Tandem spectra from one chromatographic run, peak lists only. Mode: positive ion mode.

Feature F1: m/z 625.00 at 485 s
- large (above 25% of base peak): 268.2635, 353.1722
- medium (5-25%): 189.0912, 269.2679, 285.1851, 354.1761, 411.1989
- small (below 5%): 128.0620, 171.0806, 175.0755, 211.0756, 229.0856, 229.1225, 267.1747, 375.1541, 412.2024, 451.3202, 473.3015

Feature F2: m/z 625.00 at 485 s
- large (above 25% of base peak): 268.2634, 353.1725
- medium (5-25%): 189.0910, 269.2675, 285.1854, 354.1759, 411.1989, 451.3203, 473.3013
- small (below 5%): 128.0622, 171.0805, 177.1272, 205.1221, 211.0754, 325.1777, 351.1568, 412.2022, 541.3419

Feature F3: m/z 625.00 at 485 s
- large (above 25% of base peak): 268.2639, 353.1724, 411.1989
- medium (5-25%): 128.0622, 171.0804, 177.1273, 189.0911, 205.1225, 265.1455, 269.2671, 285.1852, 325.1776, 351.1567, 354.1758, 412.2024, 451.3201, 473.3014, 541.3425

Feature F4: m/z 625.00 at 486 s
- large (above 25% of base peak): 268.2639, 353.1725, 411.1993
- medium (5-25%): 128.0622, 171.0806, 177.1272, 189.0911, 205.1227, 265.1461, 269.2675, 285.1856, 325.1777, 351.1571, 354.1760, 412.2028, 451.3203, 473.3016, 541.3422

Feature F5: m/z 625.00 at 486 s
- large (above 25% of base peak): 268.2637, 351.1567, 353.1722, 411.1989
- medium (5-25%): 128.0623, 177.1271, 189.0906, 205.1223, 211.1113, 227.1066, 265.1459, 269.2672, 285.1857, 325.1780, 354.1762, 412.2023, 473.3016, 541.3420

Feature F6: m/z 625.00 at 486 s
- large (above 25% of base peak): 268.2636, 351.1566, 353.1721, 411.1987
- medium (5-25%): 128.0622, 177.1267, 189.0907, 201.0472, 205.1221, 211.1114, 227.1066, 265.1465, 314.2843, 325.1775, 352.1606, 412.2021, 541.3427, 561.3616

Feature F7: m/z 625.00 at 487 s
- large (above 25% of base peak): 351.1570, 353.1722, 411.1987
- medium (5-25%): 128.0622, 177.1259, 189.0910, 201.0467, 205.1224, 211.1118, 227.1068, 265.1482, 268.2636, 279.0934, 283.1691, 314.2846, 412.2025, 561.3598, 575.3263

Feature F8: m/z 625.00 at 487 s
- large (above 25% of base peak): 227.1065, 351.1569, 353.1720, 411.1989
- medium (5-25%): 189.0909, 191.1069, 201.0468, 211.1113, 265.1480, 268.2639, 279.0937, 283.1694, 314.2839, 323.1623, 409.1833, 412.2018, 561.3606, 575.3268

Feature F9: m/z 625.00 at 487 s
- large (above 25% of base peak): 187.0756, 227.1068, 283.1697, 323.1618, 351.1571, 353.1723, 411.1992, 561.3609, 575.3265
- medium (5-25%): 128.0623, 189.0907, 201.0466, 211.1118, 267.1768, 279.0938, 314.2839, 409.1834, 412.2026

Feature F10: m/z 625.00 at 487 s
- large (above 25% of base peak): 187.0757, 227.1065, 283.1697, 323.1621, 411.1992
- medium (5-25%): 159.0809, 189.0908, 201.0469, 211.1118, 284.1729, 314.2846, 324.1658, 345.1444, 351.1581, 353.1718, 409.1834, 561.3608, 575.3271

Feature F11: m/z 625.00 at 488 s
- large (above 25% of base peak): 187.0757, 283.1700, 323.1621, 411.1994
- medium (5-25%): 159.0807, 169.1008, 189.0904, 197.0963, 211.1111, 213.0914, 215.1069, 227.1067, 284.1734, 314.2848, 324.1653, 345.1445, 353.1727, 561.3611

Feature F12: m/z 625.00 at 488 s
- large (above 25% of base peak): 187.0758, 283.1697, 323.1621
- medium (5-25%): 155.0853, 159.0808, 169.1012, 183.1170, 189.0906, 211.1123, 213.0913, 215.1067, 227.1070, 284.1732, 324.1656, 345.1445, 353.1727, 411.1995, 561.3605

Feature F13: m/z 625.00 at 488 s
- large (above 25% of base peak): 187.0757, 283.1698, 323.1620, 411.1996
- medium (5-25%): 159.0810, 169.1011, 183.1168, 189.0902, 211.1119, 213.0916, 215.1069, 227.1072, 284.1732, 299.2005, 324.1651, 331.1309, 345.1443, 561.3607

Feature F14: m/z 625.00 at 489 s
- large (above 25% of base peak): 187.0755, 283.1695, 299.2005, 323.1619, 411.1993
- medium (5-25%): 159.0806, 189.0898, 211.1120, 227.1071, 271.2065, 284.1732, 316.1077, 324.1653, 331.1305, 345.1440, 378.2789, 412.2024, 561.3605

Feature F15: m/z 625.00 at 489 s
- large (above 25% of base peak): 187.0756, 271.2062, 283.1696, 299.2007, 323.1620, 331.1304, 411.1992
- medium (5-25%): 205.1224, 211.1122, 227.1064, 265.1468, 284.1729, 316.1069, 324.1652, 345.1437, 378.2794, 412.2027, 561.3605

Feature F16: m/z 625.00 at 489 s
- large (above 25% of base peak): 187.0758, 271.2066, 283.1697, 299.2011, 323.1620, 331.1310, 411.1993
- medium (5-25%): 147.0807, 211.1119, 227.1070, 265.1462, 300.2045, 316.1077, 317.2108, 345.1443, 378.2792, 412.2032, 561.3608

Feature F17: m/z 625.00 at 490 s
- large (above 25% of base peak): 271.2063, 283.1696, 299.2006, 331.1308, 411.1989
- medium (5-25%): 147.0808, 187.0759, 211.1116, 258.2796, 300.2041, 314.2843, 316.1072, 317.2110, 323.1617, 378.2793, 412.2024, 495.2715, 561.3610

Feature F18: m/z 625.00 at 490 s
- large (above 25% of base peak): 271.2062, 299.2009, 411.1990, 495.2719
- medium (5-25%): 147.0809, 201.0470, 211.1115, 265.1469, 279.0947, 283.1699, 300.2045, 314.2845, 316.1072, 317.2116, 323.1628, 331.1307, 412.2028, 561.3607

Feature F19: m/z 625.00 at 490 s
- large (above 25% of base peak): 271.2062, 299.2008, 411.1991, 495.2723
- medium (5-25%): 147.0807, 201.0471, 211.1116, 279.0938, 283.1699, 300.2038, 308.1644, 314.2841, 316.1082, 317.2114, 331.1307, 412.2024, 496.2757, 561.3599

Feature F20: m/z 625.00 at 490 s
- large (above 25% of base peak): 299.2010, 411.1989, 495.2716
- medium (5-25%): 191.1063, 201.0469, 211.1120, 248.2013, 267.1758, 271.2062, 279.0938, 300.2038, 308.1649, 314.2842, 353.1724, 367.1885, 412.2031, 496.2759, 561.3611

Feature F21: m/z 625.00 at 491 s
- large (above 25% of base peak): 299.2007, 411.1989, 495.2713
- medium (5-25%): 191.1061, 201.0468, 211.1113, 236.2006, 248.2013, 267.1761, 271.2065, 279.0936, 308.1645, 314.2840, 353.1728, 367.1883, 412.2027, 496.2748, 561.3595

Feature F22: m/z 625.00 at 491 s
- large (above 25% of base peak): 299.2012, 367.1883, 411.1995, 495.2718
- medium (5-25%): 191.1066, 201.0475, 211.1123, 227.1066, 248.2019, 267.1761, 279.0941, 283.1707, 295.1697, 314.2849, 350.1732, 353.1727, 355.1893, 412.2032

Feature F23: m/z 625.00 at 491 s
- large (above 25% of base peak): 211.1121, 350.1729, 367.1882, 411.1993, 495.2727
- medium (5-25%): 201.0468, 227.1063, 236.2010, 248.2012, 267.1758, 279.0943, 283.1695, 299.2007, 314.2842, 333.1476, 353.1730, 401.1721, 412.2032

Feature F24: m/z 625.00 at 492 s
- large (above 25% of base peak): 211.1121, 227.1073, 267.1758, 283.1700, 314.2843, 333.1465, 350.1730, 401.1723, 411.1990
- medium (5-25%): 201.0473, 248.2014, 279.0938, 299.2000, 326.2846, 353.1726, 367.1884, 412.2031, 495.2730

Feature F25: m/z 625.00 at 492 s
- large (above 25% of base peak): 211.1115, 227.1067, 283.1697, 314.2849, 333.1467, 350.1726, 353.1719, 401.1727, 411.1990
- medium (5-25%): 91.0547, 195.0815, 197.0961, 201.0467, 241.0873, 248.2012, 267.1763, 279.0934, 412.2022

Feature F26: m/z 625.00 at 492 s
- large (above 25% of base peak): 91.0546, 195.0809, 201.0464, 211.1117, 227.1068, 279.0941, 283.1696, 304.3001, 314.2839, 333.1463, 350.1727, 353.1719, 401.1721, 411.1988
- medium (5-25%): 165.0700, 197.0963, 212.2381, 241.0862

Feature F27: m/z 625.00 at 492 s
- large (above 25% of base peak): 91.0543, 211.1114, 212.2377, 227.1068, 283.1691, 304.3005, 314.2846, 333.1470, 353.1724, 401.1729, 411.1989
- medium (5-25%): 195.0807, 197.0959, 201.0467, 241.0862, 279.0946, 323.1626, 350.1721

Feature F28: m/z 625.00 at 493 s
- large (above 25% of base peak): 91.0544, 211.1115, 212.2377, 304.3002, 314.2846, 333.1466, 353.1717, 401.1724, 411.1990
- medium (5-25%): 197.0963, 201.0472, 213.0916, 227.1065, 279.0932, 283.1687, 305.3032, 323.1627, 337.1765

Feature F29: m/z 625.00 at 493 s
- large (above 25% of base peak): 91.0544, 211.1119, 212.2375, 304.3003, 333.1465, 337.1770, 353.1725, 401.1718, 411.1990
- medium (5-25%): 201.0466, 213.0915, 227.1067, 279.0930, 296.2013, 305.3032, 314.2839, 323.1619, 412.2024

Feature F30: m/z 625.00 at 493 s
- large (above 25% of base peak): 91.0548, 211.1122, 212.2376, 213.0914, 296.2011, 304.3003, 337.1778, 411.1995
- medium (5-25%): 197.0965, 201.0468, 236.2010, 279.0935, 297.1880, 314.2844, 338.1815, 353.1727, 401.1731, 412.2025

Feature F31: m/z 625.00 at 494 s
- large (above 25% of base peak): 337.1776, 411.1992
- medium (5-25%): 91.0546, 197.0966, 199.1121, 211.1118, 212.2384, 213.0913, 239.1437, 279.0932, 279.1749, 296.2008, 297.1877, 304.3001, 314.2845, 338.1815, 353.1726, 412.2020

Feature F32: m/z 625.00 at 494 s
- large (above 25% of base peak): 337.1776, 411.1996
- medium (5-25%): 91.0546, 197.0962, 199.1124, 211.1117, 213.0915, 214.0974, 239.1436, 279.0942, 279.1758, 296.2013, 297.1882, 304.3004, 314.2841, 338.1811, 412.2029, 441.2251

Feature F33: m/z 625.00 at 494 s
- large (above 25% of base peak): 337.1777, 411.1995
- medium (5-25%): 197.0964, 199.1121, 211.1118, 213.0914, 214.0973, 239.1435, 253.1599, 279.1756, 296.2016, 297.1874, 314.2843, 338.1815, 339.1828, 412.2032, 441.2250, 608.4087

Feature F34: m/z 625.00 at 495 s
- large (above 25% of base peak): 337.1776, 411.1996
- medium (5-25%): 197.0964, 199.1118, 211.1112, 213.0915, 214.0977, 239.1438, 279.1755, 296.2013, 297.1872, 314.2845, 337.1049, 338.1812, 339.1843, 412.2034, 441.2245, 608.4080

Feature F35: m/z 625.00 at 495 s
- large (above 25% of base peak): 337.1778, 411.2001
- medium (5-25%): 197.0963, 199.1118, 211.1118, 213.0916, 214.0973, 239.1432, 279.1756, 296.2013, 297.1879, 314.2847, 337.1053, 338.1812, 339.1851, 412.2024, 441.2243, 608.4086

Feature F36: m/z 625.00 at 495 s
- large (above 25% of base peak): 337.1048, 337.1770, 411.1992, 608.4082
- medium (5-25%): 197.0963, 199.1112, 211.1115, 213.0910, 239.1431, 279.1758, 290.2845, 296.2015, 297.1869, 314.2845, 335.1620, 338.1808, 339.1858, 412.2019

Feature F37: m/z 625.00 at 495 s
- large (above 25% of base peak): 197.0964, 211.1117, 225.0914, 297.1874, 335.1622, 337.1052, 337.1777, 411.1998, 608.4094
- medium (5-25%): 105.0337, 201.0472, 213.0920, 279.0938, 290.2847, 296.2009, 314.2850, 338.1808, 412.2042

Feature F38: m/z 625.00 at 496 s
- large (above 25% of base peak): 197.0964, 211.1115, 225.0913, 335.1621, 337.1052, 337.1769, 411.1994
- medium (5-25%): 105.0339, 152.0624, 201.0464, 279.0934, 295.1708, 296.1999, 297.1875, 314.2847, 336.1659, 412.2020, 608.4089

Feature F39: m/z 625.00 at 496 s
- large (above 25% of base peak): 197.0964, 225.0914, 335.1620, 411.1992
- medium (5-25%): 152.0621, 153.0696, 198.0991, 211.1121, 279.0942, 295.1700, 297.1864, 314.2845, 336.1650, 337.1050, 337.1743, 348.1729, 401.1736, 412.2033

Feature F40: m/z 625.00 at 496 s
- large (above 25% of base peak): 197.0962, 225.0914, 335.1619
- medium (5-25%): 152.0621, 153.0692, 154.0768, 198.0998, 211.1114, 226.0947, 295.1696, 336.1654, 337.1048, 348.1722, 350.1703, 401.1727, 411.1996
- small (below 5%): 337.1713, 357.1447

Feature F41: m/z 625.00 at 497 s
- large (above 25% of base peak): 197.0962, 225.0911, 335.1615
- medium (5-25%): 152.0620, 153.0691, 154.0770, 198.0994, 211.1118, 226.0944, 295.1696, 336.1649, 348.1719, 350.1699, 357.1441, 401.1726, 411.1996
- small (below 5%): 182.0724, 349.1757

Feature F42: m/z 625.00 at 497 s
- large (above 25% of base peak): 197.0963, 225.0913, 335.1620
- medium (5-25%): 152.0617, 153.0694, 154.0773, 198.0997, 211.1116, 226.0950, 295.1703, 336.1654, 348.1726, 350.1701, 357.1440, 401.1726, 411.2001
- small (below 5%): 182.0729, 349.1758

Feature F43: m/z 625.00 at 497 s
- large (above 25% of base peak): 197.0961, 225.0912, 335.1615
- medium (5-25%): 152.0614, 153.0693, 154.0770, 198.0999, 211.1118, 226.0941, 295.1692, 336.1649, 348.1722, 349.1760, 350.1693, 401.1726, 411.1996
- small (below 5%): 182.0732, 357.1439

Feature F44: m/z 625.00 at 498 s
- large (above 25% of base peak): 197.0963, 225.0914, 335.1619, 348.1724
- medium (5-25%): 152.0622, 153.0692, 154.0767, 198.1003, 211.1121, 226.0947, 295.1703, 336.1654, 337.1736, 349.1765, 350.1700, 411.2017, 485.2511
- small (below 5%): 573.3036

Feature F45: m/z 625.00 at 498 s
- large (above 25% of base peak): 197.0963, 225.0914, 335.1619, 348.1725
- medium (5-25%): 152.0617, 153.0694, 201.0470, 211.1117, 295.1694, 297.1851, 314.2844, 336.1655, 337.1751, 349.1759, 350.1694, 411.2010, 485.2512, 573.3033

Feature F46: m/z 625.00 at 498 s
- large (above 25% of base peak): 197.0962, 211.1119, 225.0913, 335.1619, 348.1725, 411.1999, 485.2510
- medium (5-25%): 152.0619, 201.0466, 279.0936, 295.1691, 297.1856, 314.2842, 326.2849, 336.1656, 337.1772, 350.1696, 573.3037

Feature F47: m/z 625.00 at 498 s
- large (above 25% of base peak): 197.0964, 201.0464, 211.1119, 225.0912, 279.0944, 297.1851, 314.2846, 335.1617, 337.1772, 348.1727, 411.1994, 485.2511, 573.3038
- medium (5-25%): 248.2014, 320.2320, 326.2839, 486.2547, 497.2364

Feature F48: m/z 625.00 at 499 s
- large (above 25% of base peak): 197.0965, 201.0468, 211.1120, 225.0914, 248.2016, 279.0932, 295.1701, 297.1847, 299.2007, 314.2852, 320.2313, 326.2849, 335.1620, 337.1774, 348.1724, 411.1991, 485.2514, 497.2364

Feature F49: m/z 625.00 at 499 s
- large (above 25% of base peak): 152.0628, 165.0702, 201.0466, 211.1116, 248.2015, 279.0938, 295.1714, 297.1855, 299.1997, 314.2836, 320.2310, 326.2845, 335.1618, 337.1775, 351.1617, 411.1987, 485.2512, 497.2360

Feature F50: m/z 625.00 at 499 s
- large (above 25% of base peak): 165.0701, 201.0471, 211.1117, 248.2026, 266.1302, 279.0945, 281.1549, 295.1689, 297.1849, 299.2007, 314.2841, 320.2316, 326.2852, 337.1772, 351.1596, 411.1992, 485.2521, 497.2369

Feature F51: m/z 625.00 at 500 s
- large (above 25% of base peak): 165.0699, 201.0472, 211.1119, 233.1170, 248.2010, 266.1304, 279.0940, 281.1542, 295.1696, 297.1848, 299.2001, 314.2841, 320.2309, 326.2851, 337.1783, 351.1602, 411.1994, 497.2364

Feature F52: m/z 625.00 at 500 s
- large (above 25% of base peak): 165.0702, 201.0471, 211.1115, 248.1199, 263.1447, 266.1303, 279.0936, 281.1542, 295.1693, 297.1851, 299.2003, 314.2846, 320.2314, 351.1599, 381.2610, 411.1998, 497.2364, 617.3289

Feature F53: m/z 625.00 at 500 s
- large (above 25% of base peak): 201.0469, 211.1117, 248.1201, 263.1438, 266.1302, 279.0938, 281.1541, 297.1849, 299.2008, 314.2841, 617.3294
- medium (5-25%): 165.0704, 209.0969, 282.1576, 295.1696, 351.1567, 381.2608, 497.2362

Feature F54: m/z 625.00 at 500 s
- large (above 25% of base peak): 211.1119, 248.1205, 263.1444, 266.1305, 279.0932, 281.1544, 299.2006, 314.2846, 497.2358, 617.3292
- medium (5-25%): 165.0705, 201.0473, 237.1277, 265.1164, 295.1704, 297.1859, 351.1591, 529.2771

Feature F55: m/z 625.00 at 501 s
- large (above 25% of base peak): 201.0467, 211.1117, 248.1207, 263.1444, 266.1300, 279.0934, 281.1542, 299.2000, 314.2849, 497.2360, 529.2776, 617.3297
- medium (5-25%): 133.0878, 207.0685, 223.1109, 265.1143, 295.1704, 328.3003

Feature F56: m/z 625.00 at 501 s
- large (above 25% of base peak): 201.0467, 210.0894, 211.1117, 266.1294, 281.1547, 299.1997, 497.2354, 529.2772, 530.2800, 617.3302
- medium (5-25%): 165.0704, 207.0676, 236.2016, 248.2016, 279.0935, 295.1693, 314.2849, 328.2997

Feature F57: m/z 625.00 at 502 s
- large (above 25% of base peak): 211.1114, 497.2361, 529.2770, 530.2799
- medium (5-25%): 201.0469, 207.0683, 210.0887, 236.2011, 248.2003, 279.0930, 280.2054, 281.1537, 295.1702, 299.1998, 300.2870, 314.2844, 327.1673, 328.2994

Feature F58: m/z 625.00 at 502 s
- large (above 25% of base peak): 211.1110, 300.2865, 327.1667, 497.2353, 529.2769, 530.2801
- medium (5-25%): 201.0469, 210.0877, 223.1103, 227.1069, 248.2015, 279.0941, 297.1855, 299.2007, 314.2842, 315.1950, 328.3000, 337.1771

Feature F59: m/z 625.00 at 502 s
- large (above 25% of base peak): 201.0468, 210.0883, 211.1104, 223.1095, 227.1064, 279.0934, 297.1857, 300.2874, 314.2835, 315.1951, 327.1672, 337.1768, 397.1841, 497.2351, 529.2764, 530.2795
- medium (5-25%): 295.1707, 335.1621

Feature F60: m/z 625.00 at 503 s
- large (above 25% of base peak): 201.0467, 211.1091, 223.1104, 227.1063, 279.0934, 297.1850, 300.2877, 315.1956, 327.1679, 337.1775, 412.3202, 497.2361, 529.2765
- medium (5-25%): 294.1857, 295.1735, 335.1616, 338.1813, 397.1835

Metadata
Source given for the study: cover crops
Run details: setting: hydroponic; method: UPLC T3 column, positive mode, Q-TOF DIA; material: root exudate
Project: CoverCrop RootExudates LCMS/MS DIA
Accession: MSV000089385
